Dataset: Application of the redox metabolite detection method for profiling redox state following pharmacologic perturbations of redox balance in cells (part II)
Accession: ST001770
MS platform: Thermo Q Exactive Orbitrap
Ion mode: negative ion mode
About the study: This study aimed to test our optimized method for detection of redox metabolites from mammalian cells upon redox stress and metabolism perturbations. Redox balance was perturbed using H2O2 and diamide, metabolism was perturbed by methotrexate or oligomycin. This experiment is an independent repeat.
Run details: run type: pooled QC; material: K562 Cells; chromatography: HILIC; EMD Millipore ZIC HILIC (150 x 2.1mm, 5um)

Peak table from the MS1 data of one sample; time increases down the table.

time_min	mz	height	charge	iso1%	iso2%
6.00	237.008	4.4e4	-	-	-
6.00	323.025	3.9e4	-	-	-
6.00	117.004	3.7e4	-	-	-
6.03	301.042	2.4e5	-	-	-
6.03	268.044	8.9e4	-	-	-
6.03	239.078	7.7e4	-	-	-
6.03	248.973	5.4e4	-	-	-
6.03	567.973	5.1e4	-	-	-
6.03	368.108	5.1e4	-	-	-
6.03	600.982	3.9e4	-	-	-
6.05	581.111	8.3e4	-	-	-
6.05	411.128	5.7e4	-	-	-
6.05	446.060	3.7e4	-	-	-
6.07	537.998	4.3e5	1	17	6
6.07	128.027	3.7e5	-	-	-
6.07	373.017	3.7e5	-	-	-
6.07	319.079	3.3e5	1	10	-
6.07	408.091	3.0e5	1	25	-
6.07	342.984	2.3e5	1	22	-
6.07	233.031	2.2e5	-	-	-
6.07	112.988	1.8e5	-	-	-
6.07	424.068	1.8e5	-	-	-
6.07	295.034	1.6e5	-	-	-
6.07	154.058	1.6e5	-	-	-
6.07	165.991	1.4e5	-	-	-
6.07	229.959	1.3e5	-	-	-
6.07	689.026	1.3e5	1	50	-
6.07	368.982	1.1e5	-	-	-
6.07	598.062	8.0e4	-	-	-
6.07	291.008	7.9e4	-	-	-
6.07	212.018	6.4e4	-	-	-
6.07	559.116	6.2e4	-	-	-
6.07	322.115	5.9e4	-	-	-
6.07	579.001	5.7e4	-	-	-
6.07	462.968	5.2e4	-	-	-
6.09	442.968	2.5e5	-	-	-
6.09	555.004	1.4e5	-	-	-
6.09	402.947	1.2e5	-	-	-
6.09	557.020	1.0e5	-	-	-
6.09	516.002	6.8e4	-	-	-
6.11	99.009	4.4e5	-	-	-
6.11	120.999	4.3e5	-	-	-
6.11	135.971	4.1e5	-	-	-
6.11	117.019	3.9e5	-	-	-
6.11	189.004	3.9e5	-	-	-
6.11	227.961	3.7e5	-	-	-
6.11	774.957	3.2e5	-	-	-
6.11	339.124	3.1e5	1	17	-
6.11	651.092	3.0e5	1	45	15
6.11	130.042	3.0e5	-	-	-
6.11	782.950	2.6e5	-	-	-
6.11	181.992	2.2e5	-	-	-
6.11	378.989	2.2e5	1	19	-
6.11	123.015	1.7e5	-	-	-
6.11	176.057	1.6e5	-	-	-
6.11	292.011	1.4e5	-	-	-
6.11	168.015	1.3e5	-	-	-
6.11	183.993	1.3e5	-	-	-
6.11	576.080	1.3e5	-	-	-
6.11	142.015	1.3e5	-	-	-
6.11	452.096	1.3e5	-	-	-
6.11	119.035	1.3e5	-	-	-
6.11	391.033	1.2e5	-	-	-
6.11	464.917	1.2e5	-	-	-
6.11	294.994	1.2e5	-	-	-
6.11	82.030	1.1e5	-	-	-
6.11	796.940	1.1e5	-	-	-
6.11	122.007	1.0e5	-	-	-
6.11	426.968	9.1e4	-	-	-
6.11	576.986	8.9e4	-	-	-
6.11	354.108	8.2e4	-	-	-
6.11	248.021	8.1e4	-	-	-
6.11	91.249	7.6e4	-	-	-
6.11	221.155	7.5e4	-	-	-
6.11	286.920	7.0e4	-	-	-
6.11	342.044	7.0e4	-	-	-
6.11	233.010	5.9e4	-	-	-
6.11	427.941	5.9e4	-	-	-
6.11	288.918	5.8e4	-	-	-
6.11	294.135	5.8e4	-	-	-
6.11	247.994	5.6e4	-	-	-
6.11	358.022	4.7e4	-	-	-
6.11	667.030	4.6e4	-	-	-
6.11	226.018	4.4e4	-	-	-
6.14	155.010	4.2e5	-	-	-
6.14	471.951	2.6e5	1	14	11
6.14	364.038	2.2e5	-	-	-
6.14	214.120	1.8e5	-	-	-
6.14	449.970	1.8e5	1	19	-
6.14	253.032	1.5e5	-	-	-
6.14	127.998	1.5e5	-	-	-
6.14	347.038	1.1e5	-	-	-
6.14	297.991	1.1e5	-	-	-
6.14	408.106	1.1e5	-	-	-
6.14	129.056	1.0e5	-	-	-
6.14	184.961	1.0e5	-	-	-
6.14	122.991	9.8e4	-	-	-
6.14	323.037	9.7e4	-	-	-
6.14	273.077	8.6e4	-	-	-
6.14	622.978	7.7e4	-	-	-
